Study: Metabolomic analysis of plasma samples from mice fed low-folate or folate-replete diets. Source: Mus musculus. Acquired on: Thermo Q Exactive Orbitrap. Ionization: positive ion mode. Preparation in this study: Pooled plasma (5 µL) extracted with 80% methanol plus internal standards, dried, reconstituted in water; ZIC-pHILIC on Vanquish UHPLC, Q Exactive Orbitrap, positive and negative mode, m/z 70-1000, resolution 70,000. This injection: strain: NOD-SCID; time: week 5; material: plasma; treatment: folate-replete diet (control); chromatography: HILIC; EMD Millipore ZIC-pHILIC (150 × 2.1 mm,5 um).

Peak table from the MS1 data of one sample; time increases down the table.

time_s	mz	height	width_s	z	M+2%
513	652.151	3.4e5	13	-	-
513	868.345	3.2e5	8	-	-
513	317.174	3.0e5	12	-	-
513	782.162	2.5e5	8	-	-
513	706.177	2.1e5	7	-	-
514	651.145	4.1e5	20	-	-
514	742.485	3.9e5	9	-	-
514	134.081	1.9e5	6	-	-
516	710.785	5.8e5	34	-	-
516	824.543	5.7e5	5	-	-
516	782.990	4.2e5	15	-	-
516	796.963	3.7e5	8	-	-
516	785.587	2.1e5	7	-	-
517	781.412	3.3e5	15	-	-
517	750.439	3.3e5	13	-	-
517	752.489	3.2e5	7	-	-
517	80.948	2.9e5	9	-	-
517	778.814	2.8e5	7	-	-
517	711.065	2.6e5	8	-	-
517	318.938	2.4e5	5	-	-
517	100.076	1.8e5	5	-	-
517	202.180	1.8e5	11	-	-
518	168.069	3.9e5	26	-	-
518	853.555	3.3e5	13	-	-
518	716.239	2.9e5	9	-	-
518	173.154	2.9e5	54	-	-
518	292.035	2.7e5	15	-	-
518	853.495	2.3e5	9	-	-
518	135.107	2.1e5	21	-	-
519	874.634	6.2e5	14	-	-
519	874.519	3.5e5	6	-	-
519	212.013	3.5e5	48	-	-
519	679.925	3.2e5	14	-	-
519	152.047	2.9e5	39	-	-
520	787.661	3.7e5	15	-	-
520	783.568	3.0e5	8	-	-
520	257.149	1.9e5	6	-	-
521	191.103	5.3e5	9	-	-
521	708.183	5.2e5	6	-	-
521	180.087	2.9e5	9	-	-
521	834.600	2.6e5	25	-	-
521	806.566	2.5e5	13	-	-
521	229.118	2.3e5	18	-	-
523	301.074	5.5e5	16	-	-
523	853.370	4.1e5	16	-	-
523	380.048	3.3e5	11	-	-
523	679.793	3.2e5	13	-	-
523	323.000	2.8e5	12	-	-
523	675.137	2.3e5	7	-	-
523	327.008	1.7e5	9	-	-
524	710.647	6.1e5	13	-	-
524	383.116	2.7e5	7	-	-
524	90.063	1.7e5	9	-	-
525	86.060	2.3e5	47	-	-
526	614.180	3.3e5	16	-	-
526	779.562	3.3e5	7	-	-
526	744.343	2.8e5	11	-	-
527	868.625	5.9e5	9	-	-
527	742.390	4.8e5	8	-	-
527	823.274	3.8e5	7	-	-
527	193.095	3.0e5	9	-	-
528	782.063	4.9e5	11	-	-
528	646.776	4.3e5	18	-	-
530	735.233	5.9e5	7	-	-
531	823.066	4.8e5	13	-	-
531	156.083	3.9e5	8	-	-
531	875.232	3.6e5	27	-	-
532	822.695	5.9e5	24	-	-
532	868.512	5.5e5	17	-	-
532	78.067	4.8e5	8	-	-
532	107.065	4.6e5	9	-	-
532	874.515	3.2e5	10	-	-
532	84.044	3.0e5	8	-	-
533	750.393	6.5e5	19	-	-
533	164.091	5.4e5	17	-	-
533	873.277	4.6e5	9	-	-
533	968.583	3.8e5	8	-	-
534	826.111	6.5e5	10	-	-
534	679.837	5.9e5	10	-	-
534	742.338	5.3e5	13	-	-
535	750.440	6.4e5	8	-	-
535	829.226	5.4e5	7	-	-
537	646.818	5.8e5	15	-	-
537	296.066	4.9e5	7	-	-
537	187.070	4.6e5	14	-	-
538	135.096	6.2e5	14	-	-
538	789.411	5.9e5	6	-	-
538	72.055	3.2e5	6	-	-
539	646.688	6.5e5	13	-	-
539	263.146	6.3e5	7	-	-
539	744.917	5.9e5	7	-	-
539	919.720	4.9e5	12	-	-
539	645.556	4.4e5	21	-	-
539	751.444	3.5e5	13	-	-
540	743.840	6.4e5	19	-	-
540	132.086	5.7e5	10	-	-
540	679.924	5.6e5	22	-	-
540	104.107	5.2e5	12	-	-
540	781.406	4.9e5	15	-	-
540	683.269	4.6e5	14	-	-
541	184.073	5.2e5	17	-	-
541	716.510	5.2e5	9	-	-
541	742.338	5.1e5	12	-	-
542	826.324	5.1e5	12	-	-
542	874.573	4.9e5	20	-	-
542	682.039	3.3e5	10	-	-
544	86.060	3.9e5	20	-	-
545	744.869	6.2e5	17	-	-
545	679.880	5.8e5	6	-	-
545	716.193	5.7e5	9	-	-
545	741.674	3.0e5	10	-	-
546	783.569	5.8e5	9	-	-
546	715.898	3.9e5	16	-	-
546	252.078	3.8e5	8	-	-
546	323.000	3.1e5	9	-	-
546	168.069	2.8e5	102	-	-
547	742.238	5.7e5	9	-	-
547	676.354	5.6e5	12	-	-
547	708.563	4.9e5	19	-	-
547	217.129	4.7e5	10	-	-
547	618.181	4.4e5	26	-	-
547	868.846	4.4e5	8	-	-
547	614.180	3.8e5	22	-	-
547	602.189	2.8e5	6	-	-
548	711.011	5.6e5	5	-	-
548	744.393	5.3e5	6	-	-
548	383.115	4.9e5	8	-	-
548	826.156	4.6e5	14	-	-
548	708.418	4.5e5	16	-	-
548	219.027	3.9e5	7	-	-
548	193.095	3.4e5	13	-	-
548	297.004	3.3e5	7	-	-
548	495.075	3.3e5	13	-	-
548	708.133	3.2e5	10	-	-
548	834.599	2.7e5	8	-	-
548	180.087	2.4e5	7	-	-
548	212.177	2.0e5	9	-	-
549	301.074	5.5e5	15	-	-
549	212.106	5.4e5	100	-	-
549	469.079	4.7e5	9	-	-
549	212.084	4.6e5	33	-	-
549	157.084	3.9e5	13	-	-
549	784.581	3.8e5	14	-	-
549	743.489	3.6e5	9	-	-
549	398.058	3.4e5	8	-	-
549	143.019	2.5e5	9	-	-
549	380.048	2.5e5	5	-	-
549	385.149	2.4e5	7	-	-
549	212.109	2.2e5	6	-	-
551	744.965	5.5e5	15	-	-
551	403.014	3.1e5	8	-	-
551	405.199	2.5e5	7	-	-
551	716.100	2.4e5	13	-	-
552	716.330	3.7e5	13	-	-
552	808.579	3.4e5	12	-	-
552	875.179	3.0e5	7	-	-
552	172.116	2.4e5	9	-	-
553	212.087	4.2e5	8	-	-
553	741.962	3.4e5	8	-	-
553	812.613	2.8e5	33	-	-
553	189.113	2.4e5	99	-	-
554	130.044	5.6e5	14	-	-
554	797.215	3.3e5	9	-	-
555	675.991	5.0e5	8	-	-
555	750.152	4.0e5	17	-	-
555	286.151	3.1e5	6	-	-
555	309.129	2.5e5	8	-	-
556	147.072	6.0e5	10	-	-
556	787.912	5.3e5	21	-	-
556	676.308	4.2e5	14	-	-
556	743.441	3.4e5	7	-	-
556	144.066	3.1e5	8	-	-
556	225.054	3.0e5	14	-	-
556	103.955	2.5e5	104	-	-
558	743.642	6.0e5	22	-	-
558	676.265	5.6e5	14	-	-
558	781.461	5.1e5	10	-	-
558	919.423	4.8e5	9	-	-
558	750.296	4.2e5	8	-	-
558	750.582	3.8e5	19	-	-
558	826.323	3.7e5	8	-	-
558	782.831	3.5e5	10	-	-
558	173.154	3.4e5	130	-	-
558	433.331	2.9e5	655	-	-
558	681.994	2.7e5	14	-	-
558	716.555	2.6e5	10	-	-
559	868.456	4.8e5	12	-	-
560	710.966	6.1e5	12	-	-
560	823.118	5.5e5	14	-	-
560	826.267	5.1e5	30	-	-
560	708.086	4.4e5	15	3	-
560	315.127	3.3e5	6	-	-
560	110.027	3.1e5	9	-	-
561	131.047	5.5e5	13	-	-
561	743.739	5.1e5	17	-	-
561	750.441	4.1e5	8	-	-
561	868.622	3.9e5	10	-	-
561	166.098	3.9e5	127	-	-
561	875.125	2.7e5	8	-	-
561	316.054	2.4e5	6	-	-
